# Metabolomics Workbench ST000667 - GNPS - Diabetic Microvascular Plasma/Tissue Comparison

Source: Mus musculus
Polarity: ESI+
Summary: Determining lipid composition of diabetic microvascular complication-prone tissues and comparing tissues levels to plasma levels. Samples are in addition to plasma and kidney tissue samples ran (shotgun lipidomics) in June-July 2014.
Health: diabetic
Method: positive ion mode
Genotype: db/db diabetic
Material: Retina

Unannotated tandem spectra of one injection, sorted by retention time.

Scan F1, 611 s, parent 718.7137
pico 59.0628 intens. 0.24; pico 184.0732 intens. 0.09; pico 577.5027 intens. 0.06; pico 603.5079 intens. 0.14; pico 603.5339 intens. 1.00; pico 683.4966 intens. 0.12; pico 701.6247 intens. 0.31; pico 701.6677 intens. 0.18

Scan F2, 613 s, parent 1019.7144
pico 217.0191 intens. 0.05; pico 783.7681 intens. 0.11; pico 825.6864 intens. 1.00; pico 825.8110 intens. 0.18; pico 852.7031 intens. 0.04; pico 1019.7161 intens. 0.59

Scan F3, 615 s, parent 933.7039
pico 851.7015 intens. 1.00; pico 933.7072 intens. 0.56

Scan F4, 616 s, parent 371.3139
pico 59.0642 intens. 0.35; pico 71.0875 intens. 0.04; pico 101.0613 intens. 0.04; pico 116.9671 intens. 0.65; pico 118.9889 intens. 0.04; pico 129.0517 intens. 0.04; pico 184.8703 intens. 0.04; pico 189.0152 intens. 0.04; pico 195.0352 intens. 1.00; pico 202.9418 intens. 0.04; pico 237.0852 intens. 0.10; pico 268.9490 intens. 0.11; pico 289.0063 intens. 0.06; pico 294.9979 intens. 0.18; pico 310.9984 intens. 0.18; pico 329.0058 intens. 0.45; pico 353.0411 intens. 0.12

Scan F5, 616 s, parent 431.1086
pico 116.9688 intens. 0.17; pico 134.9785 intens. 0.03; pico 195.0356 intens. 0.63; pico 237.0822 intens. 1.00; pico 431.1069 intens. 0.09

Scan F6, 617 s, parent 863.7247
pico 59.0630 intens. 0.63; pico 60.0580 intens. 0.06; pico 60.0651 intens. 0.06; pico 195.0373 intens. 0.33; pico 208.0105 intens. 0.08; pico 561.4943 intens. 0.12; pico 607.5002 intens. 0.26; pico 743.4403 intens. 0.07; pico 744.6125 intens. 0.14; pico 835.5167 intens. 0.15; pico 846.7071 intens. 0.15; pico 851.6925 intens. 1.00; pico 851.7349 intens. 0.08

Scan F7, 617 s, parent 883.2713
pico 577.8167 intens. 0.02; pico 578.8176 intens. 0.31; pico 579.8226 intens. 0.27; pico 580.8214 intens. 0.16; pico 581.8329 intens. 0.09; pico 581.8727 intens. 0.02; pico 582.8526 intens. 0.02; pico 610.8696 intens. 0.15; pico 611.8786 intens. 0.16; pico 611.9207 intens. 0.02; pico 612.8497 intens. 0.02; pico 612.8801 intens. 0.10; pico 613.8829 intens. 0.06; pico 883.2695 intens. 1.00

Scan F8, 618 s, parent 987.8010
pico 59.0640 intens. 0.04; pico 195.0381 intens. 0.09; pico 325.2092 intens. 0.05; pico 559.5105 intens. 0.05; pico 560.0240 intens. 0.06; pico 560.5226 intens. 0.04; pico 641.4921 intens. 0.04; pico 641.5167 intens. 0.04; pico 793.7332 intens. 0.07; pico 793.7778 intens. 0.05; pico 825.8015 intens. 0.04; pico 902.7213 intens. 0.53; pico 904.7411 intens. 0.09; pico 904.7714 intens. 0.07; pico 905.7419 intens. 1.00; pico 929.7312 intens. 0.05; pico 943.7255 intens. 0.21; pico 987.8055 intens. 0.89

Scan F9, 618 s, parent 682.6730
pico 103.0710 intens. 0.02; pico 353.3282 intens. 0.05; pico 367.3537 intens. 0.20; pico 395.3870 intens. 0.52; pico 409.4048 intens. 0.68; pico 423.4209 intens. 0.40; pico 553.3339 intens. 0.10; pico 563.5681 intens. 0.50; pico 624.3945 intens. 0.16; pico 665.4323 intens. 0.20; pico 665.4538 intens. 0.35; pico 665.6614 intens. 0.04; pico 665.6996 intens. 0.06; pico 682.6666 intens. 1.00

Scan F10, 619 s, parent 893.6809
pico 323.0946 intens. 0.02; pico 324.0948 intens. 0.03; pico 576.3830 intens. 0.06; pico 622.8173 intens. 0.03; pico 804.6421 intens. 0.02; pico 815.4270 intens. 0.02; pico 816.6506 intens. 0.01; pico 828.6461 intens. 0.12; pico 828.6664 intens. 0.09; pico 835.5959 intens. 0.10; pico 845.7009 intens. 0.03; pico 846.6655 intens. 0.09; pico 858.7113 intens. 0.12; pico 858.7329 intens. 0.03; pico 858.7462 intens. 0.02; pico 876.6332 intens. 0.02; pico 876.7158 intens. 0.05; pico 893.6906 intens. 1.00

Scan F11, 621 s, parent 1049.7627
pico 116.9694 intens. 0.02; pico 184.0701 intens. 0.02; pico 195.0365 intens. 0.23; pico 237.0814 intens. 0.03; pico 559.5201 intens. 0.03; pico 812.7955 intens. 0.09; pico 813.7930 intens. 0.24; pico 813.8324 intens. 0.05; pico 855.8027 intens. 0.03; pico 855.8461 intens. 0.02; pico 901.7243 intens. 0.08; pico 903.7354 intens. 0.07; pico 928.7332 intens. 0.13; pico 931.6652 intens. 0.02; pico 966.5142 intens. 0.03; pico 989.7477 intens. 0.04; pico 989.7787 intens. 0.02; pico 1049.7635 intens. 1.00

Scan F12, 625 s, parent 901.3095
pico 288.2374 intens. 0.04; pico 552.5066 intens. 0.06; pico 577.5092 intens. 0.07; pico 578.5140 intens. 0.18; pico 579.5220 intens. 0.19; pico 595.8619 intens. 0.05; pico 596.8534 intens. 0.37; pico 597.8577 intens. 0.18; pico 600.5147 intens. 0.06; pico 601.5121 intens. 0.12; pico 612.8522 intens. 0.02; pico 612.8789 intens. 0.16; pico 613.8915 intens. 0.09; pico 625.5201 intens. 0.02; pico 626.5045 intens. 0.07; pico 627.5218 intens. 0.11; pico 883.7628 intens. 0.15; pico 901.3127 intens. 1.00

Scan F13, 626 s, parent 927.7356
pico 59.0643 intens. 0.01; pico 579.5234 intens. 0.01; pico 580.5325 intens. 0.01; pico 580.5655 intens. 0.01; pico 605.5454 intens. 0.01; pico 606.5443 intens. 0.01; pico 626.5065 intens. 0.02; pico 626.5322 intens. 0.01; pico 627.5118 intens. 0.04; pico 628.5309 intens. 0.02; pico 652.5280 intens. 0.01; pico 654.5320 intens. 0.01; pico 671.4987 intens. 0.02; pico 733.5646 intens. 0.02; pico 867.5562 intens. 0.01; pico 905.7134 intens. 0.03; pico 910.7820 intens. 0.06; pico 927.7334 intens. 1.00

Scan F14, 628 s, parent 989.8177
pico 59.0626 intens. 0.05; pico 88.0776 intens. 0.02; pico 327.2221 intens. 0.02; pico 613.8810 intens. 0.03; pico 641.4974 intens. 0.06; pico 690.6106 intens. 0.02; pico 795.7632 intens. 0.20; pico 906.7395 intens. 0.04; pico 907.7605 intens. 0.21; pico 908.5150 intens. 0.07; pico 921.6686 intens. 0.05; pico 923.2723 intens. 0.02; pico 923.2948 intens. 0.05; pico 923.3271 intens. 0.02; pico 929.6910 intens. 0.05; pico 929.7223 intens. 0.05; pico 945.7281 intens. 0.05; pico 989.8126 intens. 1.00

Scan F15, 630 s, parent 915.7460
pico 609.8627 intens. 0.09; pico 610.8688 intens. 0.94; pico 611.8755 intens. 1.00; pico 612.8815 intens. 0.67; pico 613.8874 intens. 0.26; pico 614.8877 intens. 0.04

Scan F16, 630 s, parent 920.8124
pico 613.8877 intens. 0.30; pico 614.8908 intens. 0.83; pico 615.8942 intens. 1.00; pico 616.8975 intens. 0.05

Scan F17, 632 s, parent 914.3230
pico 608.8573 intens. 0.04; pico 609.8641 intens. 0.40; pico 610.8699 intens. 0.44; pico 611.8759 intens. 0.34; pico 612.8818 intens. 0.20; pico 613.8866 intens. 0.08; pico 914.3191 intens. 1.00

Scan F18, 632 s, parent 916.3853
pico 610.8691 intens. 0.14; pico 611.8757 intens. 1.00; pico 612.8820 intens. 0.93; pico 613.8881 intens. 0.46; pico 614.8910 intens. 0.06

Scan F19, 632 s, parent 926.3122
pico 311.2348 intens. 0.01; pico 312.2433 intens. 0.01; pico 577.5177 intens. 0.01; pico 579.5334 intens. 0.16; pico 580.5347 intens. 0.25; pico 611.8797 intens. 0.08; pico 612.8841 intens. 0.09; pico 613.8929 intens. 0.06; pico 614.8922 intens. 0.01; pico 615.9052 intens. 0.01; pico 623.4911 intens. 0.06; pico 624.5062 intens. 0.06; pico 651.5279 intens. 0.02; pico 652.5312 intens. 0.05; pico 908.7673 intens. 0.04; pico 908.8048 intens. 0.01; pico 916.3197 intens. 0.02; pico 926.3109 intens. 1.00

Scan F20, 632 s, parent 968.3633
pico 59.0642 intens. 0.79; pico 60.0625 intens. 0.09; pico 69.0449 intens. 0.35; pico 908.3325 intens. 1.00; pico 964.7418 intens. 0.34

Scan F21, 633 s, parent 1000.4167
pico 100.1125 intens. 0.06; pico 614.8774 intens. 0.02; pico 918.2748 intens. 0.44; pico 1000.4186 intens. 1.00

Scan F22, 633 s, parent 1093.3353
pico 116.9682 intens. 0.04; pico 195.0363 intens. 0.66; pico 196.0394 intens. 0.03; pico 811.8058 intens. 0.03; pico 923.2955 intens. 0.03; pico 997.7874 intens. 0.09; pico 1027.8287 intens. 0.13; pico 1033.0509 intens. 0.03; pico 1057.8590 intens. 0.02; pico 1089.8615 intens. 0.02; pico 1093.3331 intens. 1.00

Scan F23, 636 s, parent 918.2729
pico 612.8821 intens. 0.12; pico 613.8885 intens. 1.00; pico 614.8921 intens. 0.10; pico 918.2637 intens. 0.07

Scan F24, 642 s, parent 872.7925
pico 221.0790 intens. 0.25; pico 259.1329 intens. 0.18; pico 431.3513 intens. 0.20; pico 473.3566 intens. 0.78; pico 487.4017 intens. 0.30; pico 529.4196 intens. 0.43; pico 575.5098 intens. 0.29; pico 601.5153 intens. 0.12; pico 700.6643 intens. 0.19; pico 743.6517 intens. 0.16; pico 766.7590 intens. 0.10; pico 799.7090 intens. 1.00; pico 799.7365 intens. 0.43; pico 814.5254 intens. 0.09; pico 839.8217 intens. 0.35; pico 839.8492 intens. 0.30; pico 855.7380 intens. 0.23; pico 855.7809 intens. 1.00

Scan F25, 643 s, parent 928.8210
pico 601.5135 intens. 0.18; pico 603.5312 intens. 0.09; pico 605.5479 intens. 0.01; pico 606.5475 intens. 0.01; pico 627.5269 intens. 0.03; pico 629.5457 intens. 0.31; pico 631.5593 intens. 0.16; pico 657.5782 intens. 0.01; pico 907.7641 intens. 0.04; pico 911.7979 intens. 0.06; pico 928.8244 intens. 1.00

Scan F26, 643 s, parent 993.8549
pico 798.7819 intens. 0.23; pico 799.7855 intens. 1.00; pico 908.7744 intens. 0.16

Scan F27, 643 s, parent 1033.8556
pico 237.0815 intens. 0.06; pico 665.5038 intens. 0.06; pico 797.7791 intens. 0.95; pico 839.8259 intens. 1.00; pico 1033.8451 intens. 0.64

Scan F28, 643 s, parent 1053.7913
pico 116.9655 intens. 0.03; pico 195.0344 intens. 0.70; pico 797.7629 intens. 0.09; pico 797.7890 intens. 0.09; pico 825.8002 intens. 0.08; pico 826.8257 intens. 0.03; pico 839.8231 intens. 0.09; pico 859.4778 intens. 0.03; pico 859.7417 intens. 0.05; pico 859.7757 intens. 0.08; pico 933.8256 intens. 0.04; pico 968.7539 intens. 0.03; pico 971.4727 intens. 0.02; pico 1002.8010 intens. 0.08; pico 1018.8400 intens. 0.05; pico 1053.7924 intens. 1.00

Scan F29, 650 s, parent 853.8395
pico 551.4999 intens. 0.37; pico 552.5040 intens. 0.63; pico 579.5312 intens. 0.51; pico 580.5347 intens. 1.00; pico 780.7535 intens. 0.08

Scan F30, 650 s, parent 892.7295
pico 323.0972 intens. 0.26; pico 339.0908 intens. 0.15; pico 575.3765 intens. 0.35; pico 577.5135 intens. 0.06; pico 591.3618 intens. 0.10; pico 591.5196 intens. 0.10; pico 593.3914 intens. 0.19; pico 605.5730 intens. 0.06; pico 798.7859 intens. 0.16; pico 815.6191 intens. 0.16; pico 827.6399 intens. 0.22; pico 827.6672 intens. 0.40; pico 834.5898 intens. 0.31; pico 845.6685 intens. 0.83; pico 857.7015 intens. 1.00; pico 875.6840 intens. 0.20; pico 875.7191 intens. 0.23; pico 892.7402 intens. 0.74

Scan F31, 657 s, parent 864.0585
pico 563.5364 intens. 0.53; pico 564.5017 intens. 0.21; pico 564.5428 intens. 0.29; pico 564.5694 intens. 0.24; pico 579.5291 intens. 0.38; pico 589.5510 intens. 0.49; pico 590.5437 intens. 0.63; pico 590.5776 intens. 0.22; pico 768.7438 intens. 1.00; pico 841.8440 intens. 0.85; pico 846.8661 intens. 0.30

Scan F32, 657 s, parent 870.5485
pico 579.5298 intens. 0.11; pico 580.5363 intens. 0.52; pico 581.5395 intens. 1.00; pico 582.5419 intens. 0.87; pico 583.5473 intens. 0.09; pico 796.7687 intens. 0.03

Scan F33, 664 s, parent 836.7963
pico 184.0736 intens. 0.03; pico 535.5062 intens. 0.03; pico 537.5210 intens. 0.18; pico 549.4854 intens. 0.10; pico 551.5028 intens. 0.06; pico 563.5356 intens. 0.82; pico 565.5527 intens. 0.55; pico 577.5112 intens. 0.08; pico 591.5647 intens. 0.18; pico 593.5757 intens. 0.07; pico 651.5315 intens. 0.97; pico 695.5012 intens. 0.15; pico 819.7731 intens. 0.15; pico 836.7969 intens. 1.00

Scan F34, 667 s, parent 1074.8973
pico 757.5248 intens. 0.04; pico 775.5371 intens. 0.07; pico 825.7990 intens. 0.08; pico 879.8406 intens. 0.04; pico 880.8588 intens. 0.84; pico 882.8744 intens. 0.06; pico 997.7835 intens. 0.27; pico 1014.8132 intens. 0.03; pico 1027.8236 intens. 0.32; pico 1039.8579 intens. 0.07; pico 1057.8885 intens. 0.08; pico 1057.9276 intens. 0.04; pico 1074.9019 intens. 1.00

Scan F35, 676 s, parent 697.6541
pico 59.0631 intens. 0.48; pico 582.5371 intens. 0.07; pico 582.5576 intens. 0.03; pico 599.4755 intens. 0.03; pico 599.4976 intens. 0.06; pico 697.6581 intens. 1.00

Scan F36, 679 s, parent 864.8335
pico 184.0730 intens. 0.03; pico 549.4821 intens. 0.07; pico 563.5319 intens. 0.14; pico 565.5484 intens. 0.28; pico 577.5103 intens. 0.09; pico 579.5304 intens. 0.06; pico 591.5648 intens. 0.79; pico 593.5813 intens. 0.38; pico 619.5844 intens. 0.04; pico 619.6106 intens. 0.03; pico 621.6252 intens. 0.03; pico 782.5622 intens. 0.11; pico 806.5641 intens. 0.14; pico 847.7225 intens. 0.03; pico 847.8110 intens. 0.17; pico 864.8273 intens. 1.00

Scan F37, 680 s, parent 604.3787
pico 87.0455 intens. 0.02; pico 163.0756 intens. 0.01; pico 177.1290 intens. 0.27; pico 207.1021 intens. 0.23; pico 219.1324 intens. 0.04; pico 259.0598 intens. 0.04; pico 263.1620 intens. 0.44; pico 313.1590 intens. 0.02; pico 410.2823 intens. 0.01; pico 441.3482 intens. 0.01; pico 441.9785 intens. 0.02; pico 475.2302 intens. 0.11; pico 500.0456 intens. 0.03; pico 531.2866 intens. 0.10; pico 587.3552 intens. 0.04; pico 604.3774 intens. 1.00

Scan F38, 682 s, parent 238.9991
pico 77.0369 intens. 0.01; pico 80.9513 intens. 0.02; pico 116.9696 intens. 0.12; pico 117.9673 intens. 0.04; pico 118.9761 intens. 0.05; pico 129.1076 intens. 0.03; pico 138.9783 intens. 0.01; pico 152.8906 intens. 0.04; pico 163.0120 intens. 0.02; pico 163.0750 intens. 0.05; pico 180.9748 intens. 0.08; pico 196.0417 intens. 0.04; pico 197.0450 intens. 0.11; pico 239.0010 intens. 1.00

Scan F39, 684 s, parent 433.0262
pico 104.9925 intens. 0.16; pico 186.9965 intens. 0.22; pico 196.0380 intens. 0.04; pico 217.0164 intens. 0.10; pico 221.0011 intens. 0.03; pico 238.0870 intens. 0.06; pico 238.9999 intens. 1.00; pico 239.0934 intens. 0.05; pico 263.0540 intens. 0.06; pico 268.9988 intens. 0.30; pico 303.0143 intens. 0.07; pico 314.9875 intens. 0.07; pico 345.0429 intens. 0.08; pico 372.9520 intens. 0.09; pico 433.0237 intens. 0.51

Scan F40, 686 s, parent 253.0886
pico 59.0637 intens. 0.40; pico 114.9527 intens. 0.03; pico 116.9686 intens. 0.76; pico 134.9786 intens. 0.06; pico 195.0361 intens. 1.00; pico 253.0881 intens. 0.13

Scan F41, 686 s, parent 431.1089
pico 116.9683 intens. 0.19; pico 134.9787 intens. 0.04; pico 195.0357 intens. 0.73; pico 237.0826 intens. 1.00; pico 431.1116 intens. 0.09

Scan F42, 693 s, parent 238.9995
pico 59.0600 intens. 0.03; pico 77.0416 intens. 0.02; pico 80.9510 intens. 0.01; pico 88.9362 intens. 0.01; pico 105.0370 intens. 0.04; pico 116.9691 intens. 0.11; pico 117.9713 intens. 0.08; pico 118.9686 intens. 0.01; pico 122.9850 intens. 0.01; pico 135.9860 intens. 0.01; pico 152.8874 intens. 0.04; pico 152.8964 intens. 0.01; pico 163.0785 intens. 0.07; pico 180.9764 intens. 0.08; pico 196.0388 intens. 0.11; pico 197.0417 intens. 0.12; pico 239.0022 intens. 1.00

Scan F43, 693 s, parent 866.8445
pico 551.5010 intens. 0.04; pico 565.5521 intens. 0.36; pico 579.5316 intens. 0.55; pico 593.5833 intens. 1.00; pico 621.6189 intens. 0.05; pico 806.5903 intens. 0.10; pico 806.6193 intens. 0.03; pico 849.8106 intens. 0.10

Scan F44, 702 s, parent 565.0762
pico 195.0359 intens. 0.25; pico 310.9960 intens. 0.06; pico 329.0063 intens. 0.15; pico 371.0530 intens. 1.00; pico 565.0790 intens. 0.10

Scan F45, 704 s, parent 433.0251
pico 104.9939 intens. 0.08; pico 186.9936 intens. 0.14; pico 195.0359 intens. 0.04; pico 217.0197 intens. 0.11; pico 221.0035 intens. 0.05; pico 237.0840 intens. 0.04; pico 238.9993 intens. 1.00; pico 239.0885 intens. 0.07; pico 263.0500 intens. 0.03; pico 268.9994 intens. 0.31; pico 303.0064 intens. 0.03; pico 345.0590 intens. 0.05; pico 372.9200 intens. 0.04; pico 433.0234 intens. 0.47

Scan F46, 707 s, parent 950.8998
pico 523.4685 intens. 0.01; pico 537.4858 intens. 0.06; pico 551.4994 intens. 0.10; pico 565.5143 intens. 0.06; pico 579.5335 intens. 0.02; pico 649.6094 intens. 0.04; pico 663.6230 intens. 0.09; pico 677.6391 intens. 0.35; pico 691.6533 intens. 0.12; pico 705.6668 intens. 0.06; pico 756.5472 intens. 0.02; pico 868.8154 intens. 0.04; pico 879.7418 intens. 0.01; pico 950.9045 intens. 1.00

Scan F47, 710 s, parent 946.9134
pico 591.5661 intens. 0.22; pico 619.5949 intens. 1.00; pico 647.6279 intens. 0.04; pico 659.5936 intens. 0.11; pico 687.6239 intens. 0.04; pico 929.8827 intens. 0.09; pico 946.9067 intens. 0.54

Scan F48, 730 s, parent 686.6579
pico 123.1174 intens. 0.03; pico 429.0839 intens. 0.01; pico 431.0912 intens. 0.01; pico 523.4651 intens. 0.01; pico 589.4216 intens. 0.01; pico 635.3839 intens. 0.01; pico 649.6210 intens. 0.01; pico 650.1240 intens. 0.03; pico 651.4120 intens. 0.01; pico 669.4089 intens. 0.01; pico 684.4464 intens. 0.01; pico 684.4694 intens. 0.01; pico 686.6612 intens. 1.00

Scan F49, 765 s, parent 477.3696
pico 59.0635 intens. 0.16; pico 104.9941 intens. 0.12; pico 105.0303 intens. 0.16; pico 128.9542 intens. 0.12; pico 144.9853 intens. 0.19; pico 186.9948 intens. 0.15; pico 187.0331 intens. 0.15; pico 195.0365 intens. 0.27; pico 217.0169 intens. 0.22; pico 223.0240 intens. 0.13; pico 226.9876 intens. 1.00; pico 268.9975 intens. 0.21; pico 269.0345 intens. 0.63; pico 313.0240 intens. 0.48; pico 390.9931 intens. 0.61; pico 417.0517 intens. 0.40; pico 433.0387 intens. 0.21; pico 477.3685 intens. 0.25

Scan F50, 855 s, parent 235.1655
pico 57.0731 intens. 0.06; pico 98.9767 intens. 0.03; pico 114.9523 intens. 0.05; pico 116.9687 intens. 0.02; pico 128.9672 intens. 0.04; pico 132.9630 intens. 0.04; pico 156.9989 intens. 0.06; pico 175.0078 intens. 0.02; pico 179.1063 intens. 0.17; pico 193.0199 intens. 0.12; pico 217.0173 intens. 0.51; pico 218.1127 intens. 0.05; pico 235.1682 intens. 1.00

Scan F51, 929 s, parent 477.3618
pico 59.0625 intens. 0.19; pico 105.0304 intens. 0.12; pico 128.9543 intens. 0.20; pico 144.9852 intens. 0.18; pico 186.9947 intens. 0.15; pico 187.0308 intens. 0.18; pico 195.0370 intens. 0.26; pico 217.0162 intens. 0.21; pico 226.9872 intens. 1.00; pico 268.9979 intens. 0.32; pico 269.0345 intens. 0.48; pico 292.9626 intens. 0.13; pico 313.0236 intens. 0.39; pico 390.9952 intens. 0.71; pico 416.9537 intens. 0.42; pico 417.0540 intens. 0.37; pico 433.0382 intens. 0.23; pico 477.3656 intens. 0.21

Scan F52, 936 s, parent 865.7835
pico 59.0639 intens. 0.08; pico 787.5865 intens. 0.11; pico 805.5897 intens. 0.55; pico 807.5615 intens. 0.05; pico 865.7891 intens. 1.00

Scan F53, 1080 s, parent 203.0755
pico 82.9997 intens. 0.59; pico 101.0091 intens. 1.00; pico 119.0185 intens. 0.19; pico 143.0182 intens. 0.21; pico 143.0544 intens. 0.41; pico 161.0281 intens. 0.05; pico 161.0649 intens. 0.29; pico 161.0959 intens. 0.05; pico 161.9700 intens. 0.06; pico 173.1027 intens. 0.05; pico 203.0732 intens. 0.15

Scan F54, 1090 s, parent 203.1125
pico 82.9998 intens. 0.42; pico 101.0095 intens. 1.00; pico 102.0115 intens. 0.05; pico 111.0046 intens. 0.09; pico 119.0195 intens. 0.23; pico 123.0780 intens. 0.03; pico 125.0282 intens. 0.05; pico 128.9527 intens. 0.04; pico 129.0690 intens. 0.04; pico 143.0187 intens. 0.19; pico 143.0553 intens. 0.45; pico 161.0315 intens. 0.15; pico 161.0647 intens. 0.25; pico 161.9693 intens. 0.05; pico 170.1128 intens. 0.04; pico 173.1071 intens. 0.06; pico 185.0834 intens. 0.04; pico 203.1109 intens. 0.11

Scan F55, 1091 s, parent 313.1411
pico 65.0415 intens. 0.03; pico 91.0556 intens. 0.86; pico 118.0856 intens. 0.14; pico 119.0899 intens. 0.15; pico 121.0292 intens. 0.06; pico 146.9546 intens. 0.05; pico 149.0236 intens. 1.00; pico 192.8814 intens. 0.09; pico 205.0860 intens. 0.22; pico 239.0700 intens. 0.07; pico 252.9098 intens. 0.07; pico 313.1419 intens. 0.38

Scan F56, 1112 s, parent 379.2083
pico 149.0240 intens. 0.10; pico 154.9326 intens. 0.06; pico 172.9427 intens. 0.14; pico 196.9428 intens. 0.05; pico 214.9527 intens. 1.00; pico 216.9451 intens. 0.04; pico 217.0173 intens. 0.04; pico 232.9629 intens. 0.23; pico 256.9628 intens. 0.22; pico 256.9974 intens. 0.07; pico 258.9494 intens. 0.29; pico 274.9705 intens. 0.07; pico 275.0121 intens. 0.14; pico 276.9544 intens. 0.08; pico 276.9767 intens. 0.05; pico 298.9532 intens. 0.06; pico 318.9661 intens. 0.09; pico 318.9980 intens. 0.07

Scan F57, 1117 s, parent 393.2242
pico 59.0618 intens. 0.10; pico 149.0215 intens. 1.00; pico 195.0316 intens. 0.40; pico 216.9463 intens. 0.47; pico 216.9599 intens. 0.13; pico 226.9668 intens. 0.17; pico 232.9796 intens. 0.13; pico 234.9549 intens. 0.13; pico 253.0871 intens. 0.36; pico 256.9659 intens. 0.29; pico 271.9362 intens. 0.19; pico 272.9285 intens. 0.42; pico 332.9267 intens. 0.21; pico 332.9615 intens. 0.16; pico 333.1799 intens. 0.10; pico 374.9383 intens. 0.85; pico 374.9914 intens. 0.11; pico 376.2646 intens. 0.36
